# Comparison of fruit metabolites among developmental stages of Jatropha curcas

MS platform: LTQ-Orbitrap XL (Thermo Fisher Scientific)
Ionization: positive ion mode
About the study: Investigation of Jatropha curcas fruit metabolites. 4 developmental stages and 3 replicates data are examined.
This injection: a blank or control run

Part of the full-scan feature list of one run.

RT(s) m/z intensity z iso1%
2947 1066.641 5.3e4 1 31
2947 235.176 5.2e4 - -
2947 212.631 4.7e4 2 29
2947 307.227 1.9e4 - -
2947 783.440 1.7e4 - -
2949 1112.866 5.5e4 1 74
2949 295.227 4.7e4 - -
2949 327.283 3.3e4 - -
2949 581.330 2.7e4 - -
2949 577.377 1.8e4 - -
2951 576.374 3.0e4 - -
2952 782.436 4.5e4 - -
2952 1080.886 1.7e4 - -
2954 641.553 3.4e4 - -
2954 345.263 2.1e4 - -
2954 681.604 2.0e4 - -
2956 562.359 3.3e4 - -
2956 274.159 1.9e4 - -
2956 567.314 1.9e4 - -
2958 968.842 2.0e4 - -
2958 1096.862 1.8e4 - -
2961 717.535 2.6e4 - -
2961 1253.533 2.1e4 - -
2961 338.330 2.0e4 - -
2961 1080.219 1.7e4 - -
2961 820.600 1.6e4 - -
2963 376.028 2.5e4 - -
2963 378.024 2.3e4 - -
2963 609.261 2.3e4 - -
2965 546.613 2.8e4 - -
2965 235.169 1.9e4 - -
2967 641.571 6.4e4 - -
2967 411.362 3.0e4 - -
2967 448.327 2.5e4 - -
2968 453.283 3.8e4 - -
2968 541.948 3.0e4 - -
2968 372.101 2.1e4 - -
2968 443.241 2.1e4 - -
2968 413.290 1.8e4 - -
2968 139.076 1.8e4 - -
2968 776.574 1.6e4 - -
2970 534.937 4.0e4 - -
2970 681.526 2.2e4 - -
2970 380.337 1.6e4 - -
2974 464.130 6.5e4 - -
2974 1125.905 2.3e4 - -
2974 223.064 1.8e4 - -
2974 810.387 1.8e4 - -
2976 480.157 5.7e4 1 26
2976 307.990 1.6e4 - -
2976 167.056 1.6e4 - -
2977 425.306 5.1e4 - -
2979 338.349 4.4e4 - -
2979 338.332 4.4e4 - -
2979 338.352 3.9e4 - -
2979 327.263 2.5e4 - -
2979 1063.834 2.2e4 - -
2979 330.264 1.8e4 - -
2981 1069.843 6.9e4 1 33
2981 235.188 2.5e4 - -
2981 1176.864 2.1e4 - -
2983 378.043 4.4e4 - -
2983 329.278 4.3e4 - -
2983 338.335 3.0e4 - -
2983 347.289 2.3e4 - -
2985 675.677 4.1e4 - -
2985 357.282 1.9e4 - -
2986 581.330 6.4e4 1 25
2986 597.304 3.2e4 - -
2986 241.253 2.8e4 - -
2986 1045.843 2.5e4 - -
2986 1081.221 1.9e4 - -
2990 1095.859 4.1e4 - -
2990 1080.885 2.0e4 - -
2990 668.637 1.9e4 - -
2992 688.521 3.8e4 - -
2992 799.534 3.6e4 - -
2992 402.294 2.7e4 - -
2992 449.266 2.4e4 - -
2992 626.580 2.3e4 - -
2992 433.242 1.8e4 - -
2992 546.597 1.7e4 - -
2992 997.765 1.7e4 - -
2994 615.499 3.6e4 1 48
2994 676.680 2.4e4 - -
2996 307.990 1.8e4 - -
2996 949.827 1.7e4 1 59
2997 800.537 1.9e4 - -
2999 282.279 2.3e4 - -
3001 441.283 4.2e4 - -
3001 644.495 3.7e4 1 33
3003 239.237 3.9e4 - -
3003 437.331 1.7e4 - -
3005 309.987 2.2e4 - -
3006 1019.828 4.0e4 - -
3006 376.049 2.3e4 - -
3006 540.518 2.3e4 - -
3006 148.061 1.7e4 - -
3006 327.264 1.7e4 - -
3008 600.469 5.8e4 1 38
3008 329.278 3.4e4 - -
3008 235.189 2.5e4 - -
3008 609.263 2.3e4 - -
3010 801.562 2.1e4 - -
3012 553.930 2.7e4 - -
3014 969.853 2.6e4 1 74
3015 1101.897 2.9e4 - -
3015 291.232 2.6e4 - -
3017 475.297 5.7e4 1 37
3017 1083.572 3.5e4 - -
3017 804.609 1.9e4 - -
3019 1094.856 5.4e4 - -
3019 1018.824 5.2e4 - -
3019 256.264 2.3e4 - -
3019 993.812 2.1e4 - -
3019 539.416 2.0e4 - -
3019 198.929 1.7e4 - -
3021 492.324 4.7e4 - -
3021 376.048 2.8e4 - -
3021 338.353 2.0e4 - -
3023 641.571 5.0e4 - -
3023 789.589 3.0e4 - -
3025 381.112 2.5e4 - -
3027 347.279 4.6e4 - -
3027 534.936 3.3e4 3 103
3027 975.782 3.2e4 - -
3027 495.389 2.9e4 - -
3027 1084.575 2.8e4 - -
3027 235.169 2.4e4 - -
3027 517.371 2.0e4 - -
3028 1124.902 3.3e4 - -
3028 937.587 2.8e4 1 52
3028 235.193 2.7e4 - -
3028 501.355 1.6e4 - -
3030 251.047 2.5e4 - -
3032 363.172 2.4e4 - -
3032 1080.886 2.1e4 - -
3034 641.569 5.8e4 - -
3034 591.499 4.0e4 1 45
3034 933.635 3.8e4 - -
3034 451.363 3.6e4 - -
3034 578.523 2.1e4 - -
3036 473.345 4.9e4 - -
3036 1044.840 3.4e4 - -
3036 378.024 2.0e4 - -
3038 329.278 3.0e4 - -
3040 407.279 2.7e4 - -
3042 257.248 2.9e4 - -
3045 429.318 6.1e4 1 22
3045 590.390 5.2e4 1 32
3045 407.337 4.7e4 1 29
3045 379.284 2.3e4 - -
3047 622.595 7.2e4 - -
3047 235.175 6.5e4 - -
3047 432.238 6.2e4 - -
3047 595.346 3.5e4 - -
3047 702.537 3.4e4 1 35
3047 992.809 3.1e4 - -
3047 235.171 2.9e4 - -
3047 1027.814 2.8e4 1 92
3047 378.024 2.6e4 - -
3047 251.175 2.4e4 - -
3047 421.317 1.8e4 - -
3047 657.266 1.8e4 - -
3047 556.942 1.7e4 - -
3047 605.409 1.7e4 - -
3047 402.289 1.6e4 - -
3047 411.996 1.6e4 - -
3049 328.285 5.5e4 - -
3049 566.533 2.4e4 - -
3049 285.279 2.2e4 - -
3051 1002.801 3.3e4 - -
3051 645.595 2.6e4 - -
3053 367.303 3.7e4 - -
3053 623.599 3.1e4 - -
3053 1074.840 2.0e4 - -
3053 644.708 1.8e4 - -
3053 1023.780 1.6e4 - -
3055 329.278 2.6e4 - -
3055 408.368 2.1e4 - -
3057 420.351 5.8e4 - -
3057 385.292 5.5e4 1 24
3057 726.479 1.9e4 - -
3059 436.328 6.0e4 - -
3059 1001.798 4.6e4 - -
3059 658.510 4.6e4 1 44
3059 579.270 4.1e4 - -
3059 402.294 3.6e4 - -
3059 378.046 3.5e4 - -
3059 551.504 3.4e4 - -
3059 976.785 2.4e4 - -
3059 609.264 2.4e4 - -
3061 336.311 7.0e4 1 20
3061 235.175 6.4e4 - -
3061 341.266 5.7e4 - -
3061 376.027 2.4e4 - -
3061 364.342 1.9e4 - -
3061 462.327 1.8e4 - -
3062 350.327 2.0e4 - -
3066 609.360 3.0e4 - -
